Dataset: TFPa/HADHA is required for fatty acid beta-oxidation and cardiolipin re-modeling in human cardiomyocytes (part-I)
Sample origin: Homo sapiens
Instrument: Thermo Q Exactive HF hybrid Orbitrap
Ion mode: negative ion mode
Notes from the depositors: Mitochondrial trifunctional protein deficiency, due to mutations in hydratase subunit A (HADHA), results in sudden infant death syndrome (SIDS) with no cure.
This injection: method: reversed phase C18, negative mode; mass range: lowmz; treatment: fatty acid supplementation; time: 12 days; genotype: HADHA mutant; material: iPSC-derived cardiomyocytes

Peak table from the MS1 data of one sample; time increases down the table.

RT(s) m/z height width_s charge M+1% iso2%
1 134.864 9.0e5 3 - - -
2 123.901 8.6e5 2 - - -
2 116.933 1.1e6 2 - - -
3 187.860 4.4e5 3 - - -
3 164.835 4.1e5 3 - - -
3 218.959 3.5e5 10 - - -
3 211.227 1.6e5 3 - - -
3 212.926 1.6e5 4 - - -
3 189.857 2.8e5 3 - - -
3 208.930 1.6e5 17 - - -
3 186.883 1.6e5 4 - - -
4 117.927 1.9e5 1 - - -
4 174.969 1.5e5 10 - - -
5 100.932 5.9e5 3 - - -
5 257.819 3.8e5 7 - - -
5 144.915 2.0e5 3 - - -
5 194.905 1.8e5 6 - - -
5 135.894 1.6e5 5 - - -
5 179.841 1.6e5 5 - - -
5 144.922 1.6e5 6 - - -
5 136.891 4.6e5 5 - - -
5 118.923 4.0e5 5 - - -
5 115.919 3.9e5 7 - - -
5 197.807 1.8e5 6 - - -
5 159.938 1.6e5 4 - - -
6 158.938 1.0e6 5 - - -
6 127.000 6.4e5 10 - - -
6 212.015 4.4e5 5 - - -
6 255.822 3.6e5 9 - - -
6 117.927 4.7e5 5 1 7 13
6 212.059 3.3e5 16 - - -
6 135.901 2.0e5 5 - - -
6 171.910 1.9e5 7 - - -
6 177.844 1.5e5 7 - - -
6 259.816 1.3e5 6 - - -
7 212.022 3.2e5 2 - - -
7 153.868 1.5e5 6 - - -
7 118.926 1.4e5 5 - - -
8 208.355 1.3e5 3 - - -
8 195.810 1.3e5 6 - - -
10 125.899 1.5e5 10 - - -
10 119.946 4.3e5 3 - - -
11 212.128 5.2e5 13 - - -
12 120.055 4.3e5 9 - - -
12 106.040 5.5e5 20 - - -
13 212.135 3.2e5 7 - - -
13 132.019 5.4e5 11 - - -
16 212.021 5.6e5 9 - - -
18 127.000 6.6e5 3 - - -
20 116.024 2.2e5 8 - - -
20 246.981 1.4e5 11 - - -
21 269.030 2.7e5 2 - - -
21 257.819 1.1e6 1 - - -
21 177.844 4.1e5 3 - - -
21 344.885 2.1e5 1 - - -
22 179.840 7.2e5 3 - - -
22 181.837 6.5e5 2 - - -
22 166.834 3.8e5 1 - - -
22 180.859 2.5e5 1 - - -
22 152.883 2.4e5 2 - - -
22 169.833 2.1e5 1 - - -
22 150.886 1.9e5 2 - - -
22 167.836 1.3e5 1 - - -
22 196.811 6.6e5 2 - - -
22 154.868 6.2e5 2 - - -
22 128.034 5.3e5 3 - - -
22 141.867 5.2e5 2 - - -
22 158.846 4.5e5 3 - - -
22 394.263 4.2e5 2 - - -
22 121.943 4.0e5 3 - - -
22 115.002 3.5e5 2 - - -
22 161.913 3.5e5 2 - - -
22 157.862 3.0e5 2 - - -
22 156.865 2.7e5 2 - - -
22 129.018 1.6e5 3 - - -
22 135.894 9.5e5 2 - - -
22 171.946 4.9e5 2 - - -
22 218.103 4.4e5 2 - - -
22 132.899 4.1e5 2 - - -
22 137.891 3.5e5 2 - - -
22 118.003 2.3e5 18 - - -
22 203.057 1.5e5 4 - - -
22 115.075 1.5e5 2 - - -
23 133.991 9.9e5 2 - - -
23 137.034 8.7e5 3 - - -
23 157.086 8.1e5 4 - - -
23 297.080 7.6e5 2 - - -
23 330.069 6.6e5 2 - - -
23 187.006 6.0e5 2 - - -
23 121.028 5.5e5 3 - - -
23 172.991 5.3e5 2 - - -
23 443.171 4.5e5 2 - - -
23 207.012 4.3e5 2 - - -
23 459.166 3.6e5 2 - - -
23 404.104 3.5e5 2 - - -
23 110.974 3.0e5 2 - - -
23 143.070 2.8e5 4 - - -
23 333.092 2.8e5 2 - - -
23 129.055 2.3e5 2 - - -
23 134.006 2.2e5 2 - - -
